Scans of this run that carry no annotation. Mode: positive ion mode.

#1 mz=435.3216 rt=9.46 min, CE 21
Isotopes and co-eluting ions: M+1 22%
above 50% of base peak: 435.325 | 20-50%: 62.935 77.054 201.841 251.877 300.342 403.684

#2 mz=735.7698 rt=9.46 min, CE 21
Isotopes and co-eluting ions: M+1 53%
above 50% of base peak: 102.128 184.073 551.327 607.391 663.456 | 20-50%: 89.069 109.969 233.187 289.988 495.265 634.649

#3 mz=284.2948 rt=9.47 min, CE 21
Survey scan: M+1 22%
above 50% of base peak: 284.295 | below 5%: 284.056

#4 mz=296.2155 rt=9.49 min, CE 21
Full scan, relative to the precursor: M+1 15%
above 50% of base peak: 296.215 | 20-50%: 125.107 207.186

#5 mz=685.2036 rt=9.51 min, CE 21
above 50% of base peak: 685.204 | 20-50%: 360.029 430.088 | 5-20%: 73.047 86.078 88.112 192.079 225.043 237.024 239.095 262.253 290.284 312.692 341.018 355.069 356.072 359.029 385.347 600.106

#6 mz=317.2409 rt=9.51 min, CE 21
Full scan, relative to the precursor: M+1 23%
above 50% of base peak: 102.128 | 5-20%: 193.008

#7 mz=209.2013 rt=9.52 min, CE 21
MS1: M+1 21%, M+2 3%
above 50% of base peak: 209.201 | 5-20%: 149.023 | below 5%: 167.034

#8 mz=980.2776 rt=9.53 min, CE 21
above 50% of base peak: 980.277 | 20-50%: 299.062 355.070 | 5-20%: 149.045 221.084 225.043 239.095 281.052 341.017 359.028 415.036 429.089 503.107 | below 5%: 110.109 167.055 384.941 395.188 615.068 625.038 811.416 860.284 963.256

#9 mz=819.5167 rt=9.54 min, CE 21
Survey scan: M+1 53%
above 50% of base peak: 184.073 | 20-50%: 123.833 155.021 156.175 218.075 346.336 349.895 352.285 420.301 538.713

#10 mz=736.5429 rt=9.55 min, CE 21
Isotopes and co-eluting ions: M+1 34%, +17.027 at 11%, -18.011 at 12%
above 50% of base peak: 736.543 | 5-20%: 495.266 551.328 607.390 663.453 | below 5%: 128.953 129.051 220.826 283.032 359.156 436.353 544.745 618.689

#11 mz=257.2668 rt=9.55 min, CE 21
above 50% of base peak: 257.267 | below 5%: 79.910 97.909 106.983 195.013 196.005 241.961

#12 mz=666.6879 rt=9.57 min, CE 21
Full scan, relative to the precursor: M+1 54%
above 50% of base peak: 102.128 | 20-50%: 666.688 | 5-20%: 497.269 554.336 565.569 610.401 648.662 | below 5%: 88.112 315.907 498.373 587.995

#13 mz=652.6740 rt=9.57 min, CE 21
above 50% of base peak: 88.112 634.648 | 20-50%: 284.294 302.306 | 5-20%: 79.099 158.924 197.120 204.011 248.136 266.284 274.722 368.388 486.029 562.502 565.567 593.599 616.637

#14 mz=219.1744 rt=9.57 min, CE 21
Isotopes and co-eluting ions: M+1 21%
above 50% of base peak: 219.174 | below 5%: 76.100 107.854 166.834 177.091

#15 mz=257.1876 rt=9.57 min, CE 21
above 50% of base peak: 257.188 | below 5%: 85.019 146.188 149.883 176.861 194.009 195.013

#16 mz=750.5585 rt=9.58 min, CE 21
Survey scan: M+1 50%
above 50% of base peak: 88.112 750.558

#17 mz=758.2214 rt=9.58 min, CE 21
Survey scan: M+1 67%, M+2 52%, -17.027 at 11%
above 50% of base peak: 758.221 | 20-50%: 184.073 299.062 | 5-20%: 149.045 221.084 239.094 281.051 341.018 355.070 359.028 415.036 429.088 503.106 | below 5%: 80.031 118.994 154.871 225.043 300.061 344.978

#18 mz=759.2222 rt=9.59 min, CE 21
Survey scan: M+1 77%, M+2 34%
above 50% of base peak: 184.073 759.222 | 20-50%: 203.085 299.062 | 5-20%: 149.045 221.085 239.095 281.051 300.064 341.018 355.070 356.071 359.028 360.028 415.037 416.034 429.089 430.089 503.107 504.107 | below 5%: 185.076 707.601

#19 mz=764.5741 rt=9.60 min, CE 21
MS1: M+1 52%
above 50% of base peak: 102.128 | 20-50%: 764.573

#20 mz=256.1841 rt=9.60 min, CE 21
above 50% of base peak: 256.184 | 5-20%: 194.009 | below 5%: 88.076 125.107

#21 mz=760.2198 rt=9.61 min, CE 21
above 50% of base peak: 184.073 | 20-50%: 760.220 | 5-20%: 299.060 | below 5%: 301.059

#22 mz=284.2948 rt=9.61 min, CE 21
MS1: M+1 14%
above 50% of base peak: 284.295 | below 5%: 284.056

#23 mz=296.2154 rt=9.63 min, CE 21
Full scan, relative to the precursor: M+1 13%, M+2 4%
above 50% of base peak: 296.215 | 20-50%: 207.186 | 5-20%: 125.107

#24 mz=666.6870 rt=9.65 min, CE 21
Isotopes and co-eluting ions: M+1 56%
above 50% of base peak: 102.128 | 5-20%: 96.039 131.093 153.004 232.295 311.292 339.932 340.288 383.439 396.772 401.828 426.361 566.569 643.589 649.670

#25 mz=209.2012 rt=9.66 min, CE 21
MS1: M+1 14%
above 50% of base peak: 209.201 | below 5%: 149.023 167.034

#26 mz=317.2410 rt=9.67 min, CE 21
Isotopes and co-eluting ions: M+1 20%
above 50% of base peak: 102.128 | 5-20%: 100.864 107.099 157.888 197.808

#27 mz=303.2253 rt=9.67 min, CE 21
above 50% of base peak: 102.128 | 5-20%: 58.941 167.218 191.117

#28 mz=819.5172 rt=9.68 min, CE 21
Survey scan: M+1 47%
above 50% of base peak: 88.112 102.898 117.085 125.946 153.864 154.159 156.175 184.074 213.043 312.770 387.992 547.904 634.583

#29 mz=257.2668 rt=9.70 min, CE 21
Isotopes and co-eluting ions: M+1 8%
above 50% of base peak: 257.267 | below 5%: 178.879 194.009 195.013 196.005 212.023

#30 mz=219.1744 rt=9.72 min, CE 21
above 50% of base peak: 219.174 | below 5%: 145.884 164.871 189.193

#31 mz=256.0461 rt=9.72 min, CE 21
above 50% of base peak: 194.009 256.046

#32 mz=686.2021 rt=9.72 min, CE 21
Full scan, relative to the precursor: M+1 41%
above 50% of base peak: 686.201 | 20-50%: 431.086 | 5-20%: 82.894 109.036 219.178 284.230 355.070 357.066 359.027 360.030 361.026 364.789 429.090 429.689 553.263

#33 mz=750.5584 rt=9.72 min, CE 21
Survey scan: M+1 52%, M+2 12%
above 50% of base peak: 88.112 750.558

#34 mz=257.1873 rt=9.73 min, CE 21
above 50% of base peak: 257.187 | below 5%: 101.976 163.214 192.894 195.012 196.004

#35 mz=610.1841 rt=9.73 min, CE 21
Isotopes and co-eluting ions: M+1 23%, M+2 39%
above 50% of base peak: 203.085 355.070 610.183 | 20-50%: 537.535 | 5-20%: 66.914 132.940 132.984 138.908 143.906 161.099 195.903 221.084 239.095 255.129 279.800 281.951 282.280 285.011 299.062 400.927

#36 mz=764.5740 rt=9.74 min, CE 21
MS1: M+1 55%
above 50% of base peak: 102.128 | 20-50%: 764.574

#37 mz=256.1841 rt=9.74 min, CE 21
above 50% of base peak: 256.184 | 5-20%: 194.009 | below 5%: 102.091 174.106

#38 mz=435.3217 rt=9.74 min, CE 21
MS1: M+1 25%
above 50% of base peak: 435.325 | 20-50%: 60.003 60.005 108.912 238.773 267.749

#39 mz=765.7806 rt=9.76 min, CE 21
above 50% of base peak: 102.128 | 5-20%: 103.131

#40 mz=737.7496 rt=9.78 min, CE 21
above 50% of base peak: 203.085 608.393 664.456 | 20-50%: 114.931 223.001 290.805 345.082 551.331 552.329 631.415 | 5-20%: 95.094 183.977 581.301

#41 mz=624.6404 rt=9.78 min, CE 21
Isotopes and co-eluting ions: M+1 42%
above 50% of base peak: 88.112 624.636 | 20-50%: 565.569 | 5-20%: 124.903 170.943 221.083 225.043 281.295 295.103 299.306 369.121 513.255 537.537 569.315

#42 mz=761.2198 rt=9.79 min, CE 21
above 50% of base peak: 184.073 | 5-20%: 761.220 | below 5%: 185.076

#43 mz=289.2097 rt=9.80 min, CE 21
above 50% of base peak: 88.112 | 5-20%: 63.067 79.910 126.023 130.990 162.119 163.892 179.041 225.245

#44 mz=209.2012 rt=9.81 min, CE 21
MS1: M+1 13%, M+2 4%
above 50% of base peak: 209.201 | 5-20%: 149.023 | below 5%: 167.034

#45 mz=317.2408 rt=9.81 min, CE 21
above 50% of base peak: 102.128 | 20-50%: 299.162 | 5-20%: 117.039

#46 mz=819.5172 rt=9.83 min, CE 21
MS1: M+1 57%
above 50% of base peak: 116.006 156.138 156.174 184.073 390.712 506.681

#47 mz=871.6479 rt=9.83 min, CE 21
above 50% of base peak: 184.073 209.201 | 5-20%: 111.121 152.815 185.077 234.889 310.357

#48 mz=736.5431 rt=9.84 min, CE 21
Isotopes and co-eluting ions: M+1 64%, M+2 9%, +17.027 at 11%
above 50% of base peak: 736.542 | 5-20%: 551.328 607.390 663.455 | below 5%: 178.072 183.887 186.784 186.963 342.689 419.687 495.266 601.182

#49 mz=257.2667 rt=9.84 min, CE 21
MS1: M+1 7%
above 50% of base peak: 257.267 | below 5%: 80.055 86.979 161.140 195.013 196.005 246.814

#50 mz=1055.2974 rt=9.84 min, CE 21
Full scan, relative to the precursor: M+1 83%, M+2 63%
above 50% of base peak: 299.061 355.070 | 20-50%: 149.045 221.085 225.043 239.095 356.071 357.069 359.029 429.090 | 5-20%: 167.056 222.085 281.052 300.062 341.017 413.266 415.037 416.037 531.332 737.645 861.621 920.715

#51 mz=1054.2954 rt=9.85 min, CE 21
above 50% of base peak: 1054.297 | 20-50%: 355.070 | 5-20%: 149.045 221.085 225.043 239.096 281.051 299.061 341.018 359.028 415.037 429.088 503.107 | below 5%: 123.902 156.962 285.010 295.103 356.070 508.177 684.254 929.024

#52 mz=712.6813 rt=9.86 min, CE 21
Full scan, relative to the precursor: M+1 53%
above 50% of base peak: 88.112 712.681 | 20-50%: 156.802 | 5-20%: 299.775 306.840

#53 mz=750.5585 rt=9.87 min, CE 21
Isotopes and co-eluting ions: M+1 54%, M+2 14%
above 50% of base peak: 88.112 750.558

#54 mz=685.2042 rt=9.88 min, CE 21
above 50% of base peak: 685.204 | 20-50%: 203.085 359.029 430.088 | 5-20%: 115.109 221.084 341.017 356.070 360.029 371.446 388.979 429.089

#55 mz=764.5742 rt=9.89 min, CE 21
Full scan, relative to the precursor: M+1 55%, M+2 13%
above 50% of base peak: 102.128 | 20-50%: 764.574

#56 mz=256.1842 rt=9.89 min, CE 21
above 50% of base peak: 256.184 | below 5%: 194.009

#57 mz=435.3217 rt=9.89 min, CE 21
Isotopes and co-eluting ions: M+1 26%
above 50% of base peak: 435.324 | 20-50%: 54.220 57.123 73.273 98.984 110.916 298.620 | 5-20%: 62.182 63.857 91.793

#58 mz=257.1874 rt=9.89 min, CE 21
above 50% of base peak: 257.188 | below 5%: 81.057 101.948 145.033 145.082 154.993 195.012 196.005 243.032

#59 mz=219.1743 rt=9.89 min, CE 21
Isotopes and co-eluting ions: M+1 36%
above 50% of base peak: 219.174 | below 5%: 69.060 94.109 111.038 137.888

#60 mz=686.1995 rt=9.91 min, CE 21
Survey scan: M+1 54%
above 50% of base peak: 686.202 | 20-50%: 431.088 | 5-20%: 125.965 132.105 180.844 215.079 222.973 239.095 355.071 359.028 361.028 429.090 535.159

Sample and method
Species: Homo sapiens; human cytomegalovirus
Mass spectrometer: Thermo Orbitrap Exploris 240
Sample: material: cultured primary fibroblast cells; method: positive mode, reversed phase C18; strain: primary human foreskin fibroblasts (HFF); treatment: HCMV infection with vehicle (water); time: 72 hours post infection; chromatography: Reversed phase; Phenomenex Kinetex C18 (100 x 2.1mm,2.6um)
Dataset: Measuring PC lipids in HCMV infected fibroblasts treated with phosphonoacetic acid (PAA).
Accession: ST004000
